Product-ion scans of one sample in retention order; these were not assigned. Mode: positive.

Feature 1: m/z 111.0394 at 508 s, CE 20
77.9994,7  87.0046,100  88.0048,10  96.0098,17  97.0100,9

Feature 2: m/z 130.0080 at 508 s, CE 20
78.9977,12  88.9531,4  97.0081,100  120.0238,37  130.0083,7

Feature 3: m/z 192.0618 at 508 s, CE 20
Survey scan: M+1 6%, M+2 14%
105.9632,25  110.0092,8  128.0195,100  133.0650,8  146.0298,25  151.0354,20  158.9615,7  167.9634,14  167.9771,23  168.9402,18

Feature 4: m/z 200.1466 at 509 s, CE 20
117.9548,35  128.9509,42  135.9651,36  146.9614,27  153.9756,17  158.0029,30  158.9614,56  176.0134,17  176.9719,29  200.1465,100

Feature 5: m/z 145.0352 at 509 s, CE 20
62.9298,7  103.9560,7  121.9663,100  122.0194,12

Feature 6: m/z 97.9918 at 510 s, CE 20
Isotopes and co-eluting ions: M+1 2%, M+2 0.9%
56.9656,100

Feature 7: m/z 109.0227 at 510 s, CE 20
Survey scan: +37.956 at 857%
63.0003,10  67.0550,18  77.0017,12  81.0705,8  85.0073,63  86.0070,100  94.0124,14  95.0121,13  95.0315,9  95.1085,9

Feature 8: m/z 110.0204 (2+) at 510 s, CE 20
77.9994,6  86.0070,7  87.0046,100  96.0098,17  98.5125,12  113.9640,24  131.9744,12  219.0675,4

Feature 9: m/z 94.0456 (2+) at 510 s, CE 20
71.0298,100  80.0350,33  82.5377,18  91.5430,3  100.0249,5

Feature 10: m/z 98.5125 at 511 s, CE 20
56.9655,100

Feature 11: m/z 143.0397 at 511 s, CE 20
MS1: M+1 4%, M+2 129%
60.9584,8  72.9378,11  97.0081,8  102.0134,7  113.9640,31  118.9676,21  119.9880,8  120.0238,100  131.9743,10  137.9983,7

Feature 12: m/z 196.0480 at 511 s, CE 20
57.0706,13  113.9640,100  125.9643,6  131.9744,53  136.0476,5  149.9615,4  154.9671,5  154.9902,9  172.9774,22  190.9880,3

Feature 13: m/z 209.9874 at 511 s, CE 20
57.0707,21  95.0496,16  117.9600,13  141.0005,100  143.9967,15  165.0454,28  166.0439,20  174.0510,28  175.0488,15  186.0610,13

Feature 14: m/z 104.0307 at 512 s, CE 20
56.9655,12  58.0659,84  58.9616,10  60.0815,7  60.9584,31  62.9298,100  81.0150,35  90.0200,19  97.0079,22

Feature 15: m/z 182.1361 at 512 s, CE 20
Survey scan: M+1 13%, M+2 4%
93.0372,14  116.9722,14  117.9907,36  121.0681,42  136.0012,35  139.9880,21  141.0065,16  149.0993,100  159.0171,19  182.1360,81

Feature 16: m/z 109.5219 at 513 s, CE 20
77.9994,5  86.0070,30  87.0046,100  95.0120,6  96.0098,20

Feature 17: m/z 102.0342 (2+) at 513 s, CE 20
56.9656,100  58.5054,11  59.0612,8  67.5106,26  70.0133,16  76.5158,14  79.0185,83  88.0237,69  90.5265,9  99.5316,7

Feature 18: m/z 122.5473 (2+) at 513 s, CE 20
53.2664,9  82.0144,27  84.6469,9  100.0248,100  118.0353,20  120.4123,11  165.2094,10  178.5919,10  221.6214,53  232.5420,12

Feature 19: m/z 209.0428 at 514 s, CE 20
57.0706,19  84.9603,44  102.9706,7  125.9864,45  143.9968,56  156.0400,6  162.0075,8  165.0457,86  167.0126,6  174.0510,100

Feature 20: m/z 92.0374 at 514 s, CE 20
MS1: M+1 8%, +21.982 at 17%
52.0189,100  65.0393,13  92.0375,17

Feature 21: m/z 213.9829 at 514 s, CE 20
57.0706,6  95.0497,4  131.9299,3  141.0005,65  149.9404,5  158.0270,100

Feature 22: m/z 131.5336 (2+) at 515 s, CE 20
89.9404,12  90.9038,20  97.0080,18  99.0037,39  107.9508,13  122.0195,100  125.9611,13  148.9770,18  150.0144,19  219.4279,28

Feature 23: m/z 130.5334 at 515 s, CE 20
78.9977,13  88.9532,5  97.0081,100  120.0238,36

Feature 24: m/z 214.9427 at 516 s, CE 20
57.0707,6  95.0497,4  141.0005,65  142.0042,3  158.0271,100  159.0307,5

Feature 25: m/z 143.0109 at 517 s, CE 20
56.9430,6  72.9377,11  97.0081,7  102.0135,6  113.9640,35  118.9676,21  119.9880,8  120.0238,100  131.9743,13  137.9982,6

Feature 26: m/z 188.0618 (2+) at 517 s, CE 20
57.0706,100  163.9403,34  165.0458,68  174.0511,91  181.9508,26  221.5887,20  231.9950,87  250.0057,92  255.0108,64  273.0215,41

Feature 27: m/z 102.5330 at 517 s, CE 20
56.9655,98  70.0133,17  79.0185,100  88.0237,76  97.0081,3  97.0289,3

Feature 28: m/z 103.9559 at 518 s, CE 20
58.0659,88  58.9615,7  60.0450,8  60.9584,38  62.9298,100  80.0165,10  81.0148,24  89.0213,7  90.0201,31  97.0080,28

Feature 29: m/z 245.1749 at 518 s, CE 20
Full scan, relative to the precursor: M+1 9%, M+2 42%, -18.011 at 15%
74.0301,12  149.0255,13  152.9838,12  153.1508,16  163.1484,14  179.1454,13  180.2052,13  180.9594,14  226.2174,19  245.1752,100

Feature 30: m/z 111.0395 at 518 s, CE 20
77.9994,6  87.0046,100  88.0048,12  96.0098,20  97.0100,11

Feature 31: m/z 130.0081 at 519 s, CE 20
78.9977,11  88.9531,7  97.0081,100  120.0238,36  130.0084,7

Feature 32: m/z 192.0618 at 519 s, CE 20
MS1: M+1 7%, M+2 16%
80.9486,17  105.9634,18  110.0090,14  128.0194,100  146.0302,19  149.9405,13  149.9526,14  167.9634,16  167.9774,25  168.9403,26

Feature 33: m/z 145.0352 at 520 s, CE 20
62.9298,6  103.9560,6  121.9664,100  122.0194,12

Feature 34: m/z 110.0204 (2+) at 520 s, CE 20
77.9994,8  86.0070,5  87.0046,100  96.0098,15  98.5125,14  113.9640,22  131.9743,14

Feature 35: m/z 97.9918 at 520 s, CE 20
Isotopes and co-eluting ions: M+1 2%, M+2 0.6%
56.9656,100

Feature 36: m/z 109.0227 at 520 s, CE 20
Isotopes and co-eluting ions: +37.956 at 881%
65.9623,7  67.0550,13  72.0192,7  81.0704,7  85.0074,30  86.0070,100  90.1199,8  93.9970,6  94.0128,12  95.0122,11

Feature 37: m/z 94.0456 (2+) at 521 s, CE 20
71.0298,100  80.0350,30  82.5377,18  91.5429,3  100.0248,4

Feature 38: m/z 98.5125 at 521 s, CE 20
56.9655,100

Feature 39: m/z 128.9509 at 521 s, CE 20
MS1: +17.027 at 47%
50.0700,24  55.9352,69  86.9563,42  122.0195,38  128.9511,100

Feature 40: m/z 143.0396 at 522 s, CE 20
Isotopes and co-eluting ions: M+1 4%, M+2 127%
60.9583,5  72.9377,8  97.0079,6  102.0135,5  113.9639,25  118.9677,17  120.0238,100  131.9745,11  137.9981,6  143.0395,6

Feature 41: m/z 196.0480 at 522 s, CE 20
57.0706,12  95.0496,4  113.9640,100  125.9643,8  131.9744,43  154.9668,5  154.9904,12  167.0703,29  172.9775,14  190.9881,4

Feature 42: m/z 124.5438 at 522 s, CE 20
57.9828,10  83.0151,18  99.8847,11  100.0247,18  101.0255,100  102.0223,46  118.0350,13  119.0360,46  120.0327,21

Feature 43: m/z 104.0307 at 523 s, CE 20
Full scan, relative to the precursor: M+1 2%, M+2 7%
58.0659,91  58.9616,10  60.9584,34  62.9298,100  69.1022,6  80.0163,7  81.0150,30  90.0202,18  96.8534,6  97.0081,14

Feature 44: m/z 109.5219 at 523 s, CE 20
67.0549,3  77.9993,7  81.0704,3  86.0069,30  87.0046,100  96.0098,15

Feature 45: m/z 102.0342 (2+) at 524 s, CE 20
56.9656,95  58.5053,16  59.0611,8  67.5106,28  70.0132,16  76.5158,20  79.0185,100  88.0237,66  90.5264,7  97.0289,7

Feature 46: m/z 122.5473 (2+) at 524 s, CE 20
59.0379,10  76.9409,10  82.0144,31  92.8599,10  100.0248,100  118.0352,40  153.2995,10  217.3185,11  221.6129,18  221.6257,55

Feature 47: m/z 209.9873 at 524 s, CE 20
57.0706,26  84.9601,19  125.9863,20  141.0004,100  143.9970,14  144.9999,11  165.0458,27  166.0436,18  174.0513,33  175.0480,27

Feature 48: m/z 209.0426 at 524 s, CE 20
57.0706,20  84.9603,40  102.9708,9  125.9864,50  143.9968,50  156.0404,6  162.0072,7  165.0458,100  167.0129,6  174.0510,92

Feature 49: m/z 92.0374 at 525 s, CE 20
52.0190,100  65.0267,14

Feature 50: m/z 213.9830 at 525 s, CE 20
57.0706,7  95.0496,4  141.0004,65  149.9404,4  158.0270,100

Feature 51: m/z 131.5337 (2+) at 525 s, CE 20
89.9403,9  90.9038,16  97.0080,16  99.0036,38  107.9507,8  122.0194,100  125.9612,10  148.9771,14  150.0141,21  222.6465,14

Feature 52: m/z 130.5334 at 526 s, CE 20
78.9976,16  88.9532,6  97.0080,100  120.0238,36

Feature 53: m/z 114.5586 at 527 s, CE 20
72.9378,100  90.9482,40  108.9585,7

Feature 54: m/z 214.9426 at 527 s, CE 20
57.0706,6  72.0814,3  95.0496,4  141.0004,66  149.9404,3  158.0270,100  159.0306,6

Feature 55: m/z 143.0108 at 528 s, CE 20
56.9429,5  60.9584,5  72.9377,7  90.9482,6  97.0080,9  113.9640,28  118.9676,18  120.0238,100  131.9742,13  137.9981,9

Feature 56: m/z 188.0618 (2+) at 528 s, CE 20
57.0706,100  137.0146,18  146.0196,23  165.0456,68  174.0511,90  181.9511,22  231.9949,86  250.0056,81  255.0110,62  273.0216,41

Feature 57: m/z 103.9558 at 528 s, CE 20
58.0659,100  58.9616,12  60.9585,28  62.0897,8  62.9298,95  80.0165,13  81.0149,21  89.0217,8  90.0202,29  97.0081,10

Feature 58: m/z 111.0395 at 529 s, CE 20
77.9993,6  87.0046,100  88.0047,9  96.0098,19  97.0100,8

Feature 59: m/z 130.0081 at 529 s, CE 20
78.9977,15  88.9531,7  97.0081,100  120.0239,38  130.0082,7

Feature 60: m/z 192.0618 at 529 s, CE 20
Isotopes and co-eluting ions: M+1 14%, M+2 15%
105.9634,21  110.0091,13  128.0194,100  146.0300,24  149.9530,15  151.0351,14  158.9613,10  167.9632,10  167.9767,15  168.9401,27

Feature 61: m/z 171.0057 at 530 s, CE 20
88.9531,59  89.0715,33  97.0081,15  120.0238,15  128.9509,76  130.0081,63  141.0006,13  146.9614,64  147.9451,20  148.0185,100

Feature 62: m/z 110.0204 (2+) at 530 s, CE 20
77.9994,9  86.0070,7  86.5062,3  87.0046,100  96.0098,19  98.5125,15  113.9640,26  131.9744,13  219.1092,5

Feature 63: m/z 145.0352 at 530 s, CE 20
62.9298,6  103.9560,7  121.9664,100  122.0195,12

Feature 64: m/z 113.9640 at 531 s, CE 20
71.9410,5  72.9378,100  79.0548,4  90.9483,40  96.0813,5  108.9586,6  113.9640,25

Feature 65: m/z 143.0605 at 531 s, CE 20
56.9430,6  72.9378,8  97.0081,8  102.0135,5  113.9640,26  118.9677,21  119.9880,6  120.0239,100  131.9744,12  137.9982,7

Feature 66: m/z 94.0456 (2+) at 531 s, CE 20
62.0245,4  71.0298,100  80.0350,33  82.5377,19  91.5429,3  100.0248,4

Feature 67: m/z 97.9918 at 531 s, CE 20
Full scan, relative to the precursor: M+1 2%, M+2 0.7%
56.9655,100

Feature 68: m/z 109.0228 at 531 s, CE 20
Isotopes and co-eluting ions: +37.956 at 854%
77.0018,7  79.0386,6  85.0074,23  86.0069,100  95.0121,28

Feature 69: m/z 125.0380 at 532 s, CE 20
69.9057,8  81.0851,7  84.0120,15  100.0251,13  101.0255,67  102.0224,100  119.0361,32  120.0328,42  125.0381,10

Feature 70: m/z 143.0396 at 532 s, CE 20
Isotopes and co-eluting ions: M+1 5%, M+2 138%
72.9378,7  90.9482,7  97.0081,5  113.9640,33  118.9677,22  119.9880,6  120.0238,100  131.9745,11  137.9982,6  143.0396,8

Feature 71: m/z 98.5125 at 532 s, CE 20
56.9655,100

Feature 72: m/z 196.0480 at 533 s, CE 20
57.0707,13  95.0496,4  113.9640,100  125.9644,5  131.9744,52  149.9614,4  154.9671,5  154.9902,11  167.0703,31  172.9773,17

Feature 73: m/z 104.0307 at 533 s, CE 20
58.0659,78  60.9584,21  62.9298,100  68.0385,5  79.9430,6  80.0165,13  81.0150,36  90.0201,15  97.0081,19

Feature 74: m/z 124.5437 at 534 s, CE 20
83.0153,17  83.0609,11  100.0250,12  101.0255,100  102.0225,37  118.0353,12  119.0360,36  120.0328,24

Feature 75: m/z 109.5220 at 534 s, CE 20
67.0549,3  77.9993,7  86.0069,29  87.0046,100  96.0098,18

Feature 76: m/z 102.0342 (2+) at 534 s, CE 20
56.9656,100  58.5054,10  59.0611,9  67.5106,30  70.0133,9  76.5158,21  79.0185,99  88.0237,68  90.5265,9  97.0288,5

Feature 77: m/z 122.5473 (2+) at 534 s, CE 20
53.7870,11  60.3959,11  61.5142,11  82.0143,39  90.3080,11  100.0248,100  118.0350,30  142.7574,11  207.1197,12  221.6236,56

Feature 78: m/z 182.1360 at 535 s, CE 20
111.9687,21  116.9722,31  117.9907,64  121.0682,45  136.0011,81  139.9880,31  141.0065,28  149.0993,100  159.0171,36  182.1360,82

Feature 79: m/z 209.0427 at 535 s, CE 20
57.0706,19  84.9603,53  102.9706,9  125.9865,56  143.9969,62  156.0403,8  162.0072,6  165.0458,100  167.0127,8  174.0511,92

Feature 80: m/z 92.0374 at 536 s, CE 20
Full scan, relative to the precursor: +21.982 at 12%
52.0189,100  52.8998,12  65.0393,14  75.8898,12

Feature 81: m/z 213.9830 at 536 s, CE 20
57.0706,6  72.0814,3  95.0496,4  131.9299,3  141.0004,65  149.9404,5  158.0270,100

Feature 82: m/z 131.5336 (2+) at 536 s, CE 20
89.9404,15  90.9038,15  97.0081,14  99.0038,40  122.0195,100  125.9612,13  148.9769,13  150.0142,21  218.9743,20  218.9878,13

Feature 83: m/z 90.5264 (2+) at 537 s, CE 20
50.8765,29  56.9656,100  59.3942,28  72.0815,54  79.0186,34  87.0046,41  100.8625,28  104.2702,27  111.2347,32  169.9251,27

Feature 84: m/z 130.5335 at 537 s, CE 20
78.9977,14  88.9532,6  97.0081,100  102.0135,4  120.0239,44  125.0030,3

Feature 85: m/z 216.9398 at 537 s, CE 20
57.0706,10  95.0496,5  133.9265,14  134.8866,8  142.0039,5  142.9963,62  151.9370,25  159.0305,7  160.0229,100  174.9530,10

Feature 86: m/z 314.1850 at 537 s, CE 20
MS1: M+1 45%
134.0905,29  135.0966,62  192.0956,100  193.1019,18  210.8974,4  215.0421,5  218.8156,14  218.8288,26  246.7901,5

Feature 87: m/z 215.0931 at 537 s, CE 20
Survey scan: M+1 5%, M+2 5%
57.0706,6  72.0814,3  95.0496,5  141.0004,68  142.0041,4  149.9404,4  158.0270,100  159.0306,6

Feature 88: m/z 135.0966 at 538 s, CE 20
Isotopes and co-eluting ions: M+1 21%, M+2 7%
73.9471,1  83.0182,1  92.9007,2  104.0590,1  107.0495,2  107.0858,1  135.0966,100

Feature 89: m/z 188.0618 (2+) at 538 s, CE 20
57.0707,82  163.9403,30  165.0459,84  174.0511,100  181.9510,24  217.3969,58  231.9953,73  250.0058,83  255.0112,65  273.0212,40

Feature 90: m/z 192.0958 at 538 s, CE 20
128.0196,8  146.0903,9  163.0947,4  164.1009,100  192.0957,95

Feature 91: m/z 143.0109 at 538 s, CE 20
56.9430,7  72.9377,12  90.9482,7  97.0081,6  113.9640,44  118.9676,29  119.9880,7  120.0238,100  131.9744,20  137.9982,6

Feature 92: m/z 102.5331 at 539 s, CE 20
56.9655,100  60.9584,4  70.0132,17  79.0185,94  88.0237,77  97.0080,4  97.0288,4

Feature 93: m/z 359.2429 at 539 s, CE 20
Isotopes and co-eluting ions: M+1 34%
58.8898,27  80.9484,52  135.0966,64  141.0991,27  167.9413,28  190.8483,35  192.0956,100  297.9521,28  344.8501,29  354.0852,35

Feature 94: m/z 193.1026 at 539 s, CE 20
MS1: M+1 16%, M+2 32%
128.0196,5  146.0902,11  164.1008,100  165.1072,39  193.1017,36

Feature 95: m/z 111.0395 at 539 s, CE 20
77.9994,6  87.0046,100  88.0048,10  96.0098,19  97.0100,9

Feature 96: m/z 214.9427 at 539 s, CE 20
57.0707,7  95.0496,4  141.0005,68  142.0042,3  158.0270,100  159.0307,4

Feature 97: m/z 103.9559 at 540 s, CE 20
58.0659,100  58.9616,10  60.0452,11  60.9584,26  61.0404,8  62.9298,80  80.0164,10  81.0150,20  90.0201,19  97.0081,19

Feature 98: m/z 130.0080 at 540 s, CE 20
78.9977,13  88.9531,6  97.0081,100  102.0135,3  120.0238,35  130.0083,7

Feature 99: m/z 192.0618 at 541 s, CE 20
105.9632,4  128.0194,17  146.0298,4  146.0903,8  149.9530,3  163.0945,7  164.1009,100  168.9400,4

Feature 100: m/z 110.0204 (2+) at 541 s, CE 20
77.9994,7  86.0069,6  87.0046,100  96.0098,19  98.5125,16  113.9640,26  131.9743,13  219.1154,6

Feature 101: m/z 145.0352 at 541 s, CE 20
62.9298,6  103.9560,6  121.9663,100  122.0194,12

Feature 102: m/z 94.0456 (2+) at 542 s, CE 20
62.0245,4  71.0298,100  80.0350,29  82.5377,17  100.0248,3

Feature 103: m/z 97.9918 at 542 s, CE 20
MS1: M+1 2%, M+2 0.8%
56.9656,100

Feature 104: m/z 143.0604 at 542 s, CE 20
72.9377,8  90.9481,6  97.0081,6  102.0133,6  113.9640,34  118.9676,26  119.9879,5  120.0238,100  131.9742,14  137.9979,5

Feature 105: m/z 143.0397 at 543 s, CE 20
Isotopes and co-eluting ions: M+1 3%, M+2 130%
72.9378,10  97.0081,6  102.0135,7  113.9640,31  118.9677,20  119.9879,6  120.0238,100  131.9744,12  137.9982,8  143.0396,7

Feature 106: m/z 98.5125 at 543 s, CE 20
56.9655,100

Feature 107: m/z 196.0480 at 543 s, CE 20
57.0706,15  113.9640,100  125.9644,4  131.9509,4  131.9743,54  149.9617,5  154.9669,5  154.9903,11  167.0703,18  172.9775,19

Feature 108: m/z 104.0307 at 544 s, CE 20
58.0659,89  58.9616,12  60.0816,12  60.9585,31  62.9298,100  76.9483,7  80.0166,12  81.0149,35  90.0202,19  97.0081,16

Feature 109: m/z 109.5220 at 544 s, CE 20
77.9994,6  86.0070,24  87.0046,100  95.0122,4  96.0098,20

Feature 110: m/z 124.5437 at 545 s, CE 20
83.0153,27  83.0608,16  101.0254,100  102.0223,38  104.8671,14  114.0443,15  119.0361,59  120.0324,34

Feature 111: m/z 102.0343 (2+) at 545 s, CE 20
56.9656,100  58.5054,10  59.0611,10  67.5106,31  70.0133,16  76.5158,18  79.0185,94  88.0237,59  90.5264,13  97.0290,8

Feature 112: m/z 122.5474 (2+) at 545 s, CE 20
70.1224,9  82.0144,30  85.3979,8  88.0716,8  99.3835,8  100.0249,100  101.4102,8  118.0352,26  131.5811,8  221.6224,46

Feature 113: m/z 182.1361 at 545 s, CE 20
111.9689,17  116.9722,30  117.9908,58  121.0684,37  136.0012,64  139.9881,23  141.0064,30  149.0993,100  159.0172,32  182.1360,72

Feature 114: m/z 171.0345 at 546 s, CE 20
88.9532,60  89.0715,30  97.0081,17  120.0239,12  128.9509,92  130.0081,55  141.0005,11  146.9614,60  147.9451,19  148.0185,100

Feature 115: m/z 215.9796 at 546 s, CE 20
57.0706,12  95.0497,7  132.8896,6  141.0005,48  142.0042,67  142.9964,37  151.9370,15  158.0271,72  159.0307,100  160.0229,57

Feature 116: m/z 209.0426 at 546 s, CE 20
57.0707,20  84.9603,45  102.9707,9  125.9864,46  143.9969,54  156.0404,7  162.0073,9  165.0458,100  167.0131,6  174.0511,96

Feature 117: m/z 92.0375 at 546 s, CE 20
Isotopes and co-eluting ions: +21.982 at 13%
52.0190,100  65.0267,17  92.0373,14

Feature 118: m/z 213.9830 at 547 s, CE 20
57.0707,7  72.0815,3  95.0497,4  141.0005,64  158.0271,100

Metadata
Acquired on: Thermo Q Exactive HF hybrid Orbitrap
Study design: Particulate metabolites were measured in surface seawater near the Hawaiian coast during a volcanic eruption. Stations differ in impact from lava-driven upwelling, with one station inside a phytoplankton bloom and another oligotrophic. The study asks how community metabolism differs between them.
Run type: pooled QC
Sample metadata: material: Phytoplankton
Project: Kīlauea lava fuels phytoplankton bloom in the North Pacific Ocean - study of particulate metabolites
